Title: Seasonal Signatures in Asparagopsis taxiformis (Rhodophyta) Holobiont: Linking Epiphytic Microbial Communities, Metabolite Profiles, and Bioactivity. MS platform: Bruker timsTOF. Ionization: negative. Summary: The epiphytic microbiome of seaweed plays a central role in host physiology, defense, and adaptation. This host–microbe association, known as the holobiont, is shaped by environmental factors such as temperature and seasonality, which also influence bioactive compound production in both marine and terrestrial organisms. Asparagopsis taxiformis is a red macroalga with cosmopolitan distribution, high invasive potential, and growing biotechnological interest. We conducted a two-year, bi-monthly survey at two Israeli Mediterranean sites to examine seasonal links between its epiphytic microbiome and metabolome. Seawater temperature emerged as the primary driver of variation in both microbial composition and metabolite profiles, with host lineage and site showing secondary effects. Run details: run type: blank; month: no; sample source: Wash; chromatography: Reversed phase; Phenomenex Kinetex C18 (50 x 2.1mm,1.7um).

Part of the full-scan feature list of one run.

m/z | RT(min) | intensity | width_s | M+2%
309.1740 | 5.14 | 6.9e3 | 6 | -
395.2436 | 5.14 | 2.8e3 | 5 | -
185.1547 | 5.14 | 2.2e3 | 5 | -
305.2158 | 5.16 | 2.1e4 | 8 | -
345.2087 | 5.19 | 1.6e3 | 6 | -
325.1846 | 5.23 | 2.7e4 | 7 | -
269.2125 | 5.23 | 2.6e3 | 16 | -
293.1786 | 5.25 | 1.6e4 | 6 | -
297.2440 | 5.25 | 2.0e3 | 13 | -
274.1815 | 5.27 | 1.2e4 | 6 | -
319.2315 | 5.27 | 6.8e3 | 8 | -
246.8985 | 5.27 | 3.3e3 | 57 | -
352.8633 | 5.31 | 2.9e3 | 68 | -
359.2622 | 5.33 | 2.2e3 | 23 | -
339.2004 | 5.35 | 2.0e4 | 7 | -
653.3016 | 5.35 | 6.9e3 | 6 | -
235.1344 | 5.35 | 3.7e3 | 5 | -
199.1706 | 5.38 | 1.5e4 | 6 | -
337.2060 | 5.38 | 6.6e3 | 5 | -
279.2333 | 5.40 | 1.5e3 | 7 | -
339.2369 | 5.42 | 1.8e3 | 52 | -
473.2829 | 5.44 | 2.4e4 | 6 | -
286.8911 | 5.44 | 2.4e3 | 65 | -
180.9263 | 5.44 | 1.8e3 | 43 | -
381.2330 | 5.46 | 3.3e3 | 5 | -
295.2278 | 5.48 | 2.3e3 | 6 | -
321.2108 | 5.50 | 4.4e3 | 5 | -
405.1569 | 5.52 | 2.2e3 | 34 | -
225.1862 | 5.56 | 1.4e4 | 6 | -
267.2331 | 5.58 | 2.5e3 | 12 | -
535.2122 | 5.60 | 2.7e3 | 43 | -
511.2514 | 5.60 | 1.9e3 | 51 | -
263.1658 | 5.62 | 5.4e3 | 5 | -
575.2043 | 5.62 | 1.6e3 | 30 | -
213.1864 | 5.64 | 9.2e3 | 10 | -
233.1551 | 5.68 | 5.1e3 | 5 | -
156.9552 | 5.68 | 1.7e3 | 42 | -
470.2427 | 5.70 | 1.7e3 | 45 | -
365.1644 | 5.72 | 1.8e4 | 32 | 16
299.2597 | 5.72 | 1.4e4 | 12 | -
297.2441 | 5.72 | 4.5e3 | 17 | -
383.1752 | 5.72 | 2.4e3 | 29 | -
447.2562 | 5.72 | 1.7e3 | 22 | -
419.1517 | 5.74 | 4.7e3 | 15 | 42
251.2022 | 5.74 | 3.1e3 | 7 | -
313.2751 | 5.76 | 1.1e4 | 7 | -
489.2689 | 5.76 | 3.9e3 | 69 | -
134.9732 | 5.76 | 2.6e3 | 51 | -
487.2042 | 5.76 | 2.2e3 | 40 | -
469.2384 | 5.79 | 4.8e3 | 58 | -
119.9472 | 5.79 | 1.6e3 | 28 | -
239.2022 | 5.81 | 3.1e4 | 8 | -
255.2334 | 5.84 | 1.2e5 | 10 | -
429.2475 | 5.84 | 8.7e3 | 81 | -
165.0411 | 5.84 | 6.9e3 | 7 | -
443.1418 | 5.84 | 5.1e3 | 42 | 27
205.1599 | 5.90 | 3.1e5 | 7 | -
369.2810 | 5.90 | 2.5e3 | 70 | -
227.2020 | 5.92 | 3.0e5 | 6 | -
277.2177 | 5.92 | 3.0e3 | 8 | -
345.2833 | 5.92 | 2.7e3 | 29 | -
327.2731 | 5.92 | 2.0e3 | 48 | -
327.1800 | 5.95 | 2.5e3 | 46 | -
325.2575 | 5.95 | 1.6e3 | 36 | -
465.2244 | 5.98 | 5.4e3 | 65 | -
118.9272 | 5.98 | 1.8e3 | 17 | -
490.2712 | 5.98 | 1.5e3 | 31 | -
470.2611 | 6.00 | 2.1e3 | 63 | -
184.8640 | 6.00 | 1.6e3 | 15 | -
391.2903 | 6.00 | 1.6e3 | 22 | -
484.3060 | 6.03 | 1.1e4 | 6 | -
116.9726 | 6.03 | 2.8e3 | 86 | -
343.2677 | 6.05 | 4.3e3 | 44 | -
365.2186 | 6.05 | 2.0e3 | 32 | -
466.2268 | 6.05 | 1.8e3 | 60 | -
403.2884 | 6.05 | 1.6e3 | 26 | -
281.2490 | 6.08 | 3.0e4 | 12 | -
534.3031 | 6.08 | 9.2e3 | 5 | -
253.2177 | 6.11 | 4.4e5 | 7 | -
583.5133 | 6.11 | 6.0e3 | 7 | -
305.1979 | 6.14 | 6.7e4 | 29 | 8
467.2315 | 6.17 | 1.0e4 | 55 | -
449.2945 | 6.17 | 9.4e3 | 39 | -
521.2198 | 6.17 | 3.7e3 | 42 | -
351.2034 | 6.17 | 3.6e3 | 23 | -
475.2531 | 6.17 | 2.2e3 | 49 | -
509.2618 | 6.17 | 2.0e3 | 42 | -
682.6300 | 6.17 | 1.9e3 | 46 | -
353.3068 | 6.21 | 4.9e4 | 8 | -
690.2838 | 6.21 | 1.9e4 | 32 | 7
717.4735 | 6.21 | 2.6e3 | 37 | -
240.0793 | 6.21 | 2.0e3 | 62 | -
241.2177 | 6.24 | 3.1e5 | 9 | 2
329.2886 | 6.24 | 9.7e4 | 54 | -
408.2680 | 6.24 | 4.2e4 | 52 | -
239.0602 | 6.24 | 1.2e4 | 6 | -
269.2490 | 6.24 | 1.2e4 | 19 | -
446.2419 | 6.24 | 1.0e4 | 44 | -
223.0289 | 6.24 | 9.3e3 | 8 | -
284.2600 | 6.24 | 8.9e3 | 32 | -
676.2741 | 6.24 | 7.7e3 | 34 | -
571.5137 | 6.24 | 6.2e3 | 9 | -
433.3330 | 6.24 | 4.4e3 | 11 | -
726.6253 | 6.24 | 3.2e3 | 32 | -
309.2053 | 6.24 | 2.4e3 | 9 | -
619.4834 | 6.24 | 2.2e3 | 36 | -
423.0276 | 6.24 | 2.1e3 | 26 | -
523.2171 | 6.24 | 2.0e3 | 45 | -
489.1923 | 6.24 | 1.8e3 | 50 | -
529.4629 | 6.24 | 1.8e3 | 32 | -
467.2870 | 6.27 | 3.0e4 | 50 | -
327.2910 | 6.27 | 1.4e4 | 15 | -
341.3064 | 6.27 | 1.3e4 | 7 | -
658.2782 | 6.27 | 6.2e3 | 16 | -
117.9287 | 6.27 | 5.5e3 | 96 | -
182.9888 | 6.27 | 4.6e3 | 87 | -
672.2937 | 6.27 | 4.3e3 | 15 | -
718.5974 | 6.27 | 4.2e3 | 59 | -
740.6413 | 6.27 | 2.9e3 | 46 | -
551.3628 | 6.27 | 2.3e3 | 45 | -
611.3298 | 6.27 | 2.1e3 | 40 | -
579.4995 | 6.27 | 1.8e3 | 23 | -
411.1702 | 6.27 | 1.6e3 | 25 | -
435.2974 | 6.27 | 1.5e3 | 28 | -
126.9051 | 6.30 | 6.4e4 | 85 | -
279.2335 | 6.30 | 6.0e4 | 13 | -
112.9858 | 6.30 | 1.7e4 | 45 | -
239.0780 | 6.30 | 1.0e4 | 66 | -
680.6202 | 6.30 | 8.4e3 | 72 | -
533.3522 | 6.30 | 8.0e3 | 49 | 22
512.3619 | 6.30 | 4.3e3 | 39 | -
468.2339 | 6.30 | 4.1e3 | 47 | -
653.4592 | 6.30 | 3.0e3 | 37 | 61
114.9343 | 6.30 | 2.7e3 | 105 | -
216.8331 | 6.30 | 1.8e3 | 39 | -
425.1859 | 6.30 | 1.6e3 | 38 | -
443.2423 | 6.33 | 7.3e4 | 45 | 45
473.3863 | 6.33 | 3.7e4 | 46 | -
519.3911 | 6.33 | 3.2e4 | 28 | 15
700.3246 | 6.33 | 2.6e4 | 23 | -
375.2938 | 6.33 | 2.6e4 | 32 | 7
351.2908 | 6.33 | 2.2e4 | 6 | -
409.2652 | 6.33 | 1.6e4 | 50 | -
533.4065 | 6.33 | 1.5e4 | 44 | 17
617.4826 | 6.33 | 8.7e3 | 35 | -
447.2385 | 6.33 | 3.6e3 | 51 | -
579.3580 | 6.33 | 3.4e3 | 22 | -
283.2645 | 6.33 | 2.8e3 | 38 | -
666.3034 | 6.33 | 2.5e3 | 21 | -
785.6691 | 6.33 | 1.7e3 | 29 | -
407.2657 | 6.36 | 1.4e5 | 54 | -
389.3095 | 6.36 | 5.9e4 | 44 | 6
686.3089 | 6.36 | 4.5e4 | 21 | 6
453.2711 | 6.36 | 3.5e4 | 35 | 11
468.2893 | 6.36 | 1.0e4 | 48 | -
716.5967 | 6.36 | 8.8e3 | 61 | -
677.5498 | 6.36 | 8.1e3 | 44 | 50
312.2913 | 6.36 | 7.8e3 | 35 | -
718.3150 | 6.36 | 6.9e3 | 42 | -
701.5943 | 6.36 | 6.7e3 | 39 | 27
587.3395 | 6.36 | 5.9e3 | 39 | 55
641.5733 | 6.36 | 5.8e3 | 48 | -
331.2887 | 6.36 | 4.7e3 | 55 | -
680.3181 | 6.36 | 4.6e3 | 23 | -
405.2867 | 6.36 | 3.8e3 | 50 | -
134.8947 | 6.36 | 3.7e3 | 48 | -
704.2996 | 6.36 | 2.7e3 | 30 | -
593.3743 | 6.36 | 2.2e3 | 37 | -
678.2778 | 6.36 | 2.2e3 | 25 | -
365.2653 | 6.36 | 2.0e3 | 36 | -
563.4679 | 6.36 | 1.8e3 | 19 | -
267.2333 | 6.39 | 6.3e4 | 9 | -
116.9286 | 6.39 | 4.4e4 | 116 | -
509.3621 | 6.39 | 2.5e4 | 40 | 42
687.5786 | 6.39 | 9.3e3 | 28 | -
441.2631 | 6.39 | 3.6e3 | 41 | -
476.2756 | 6.39 | 3.5e3 | 27 | -
451.2924 | 6.39 | 2.9e3 | 32 | -
547.4360 | 6.39 | 2.5e3 | 21 | -
741.6443 | 6.39 | 1.7e3 | 27 | -
690.5810 | 6.39 | 1.7e3 | 41 | -
516.2882 | 6.41 | 5.5e3 | 26 | -
100.9337 | 6.41 | 2.9e3 | 52 | -
640.3031 | 6.41 | 2.4e3 | 24 | -
127.0014 | 6.41 | 2.3e3 | 50 | -
456.2711 | 6.41 | 1.9e3 | 30 | -
475.3864 | 6.43 | 4.2e3 | 48 | -
341.2698 | 6.43 | 3.6e3 | 7 | -
681.3211 | 6.43 | 1.8e3 | 14 | -
496.2824 | 6.45 | 2.5e3 | 25 | -
513.3600 | 6.45 | 1.7e3 | 24 | -
299.0448 | 6.46 | 1.6e3 | 44 | -
154.9475 | 6.50 | 3.7e3 | 65 | -
305.2490 | 6.50 | 1.7e3 | 11 | -
118.9268 | 6.54 | 1.8e3 | 37 | -
221.0675 | 6.56 | 1.7e3 | 53 | -
255.2334 | 6.58 | 1.7e6 | 7 | 2
585.5288 | 6.58 | 1.8e4 | 6 | -
295.2260 | 6.58 | 6.7e3 | 7 | -
323.2209 | 6.58 | 5.3e3 | 6 | -
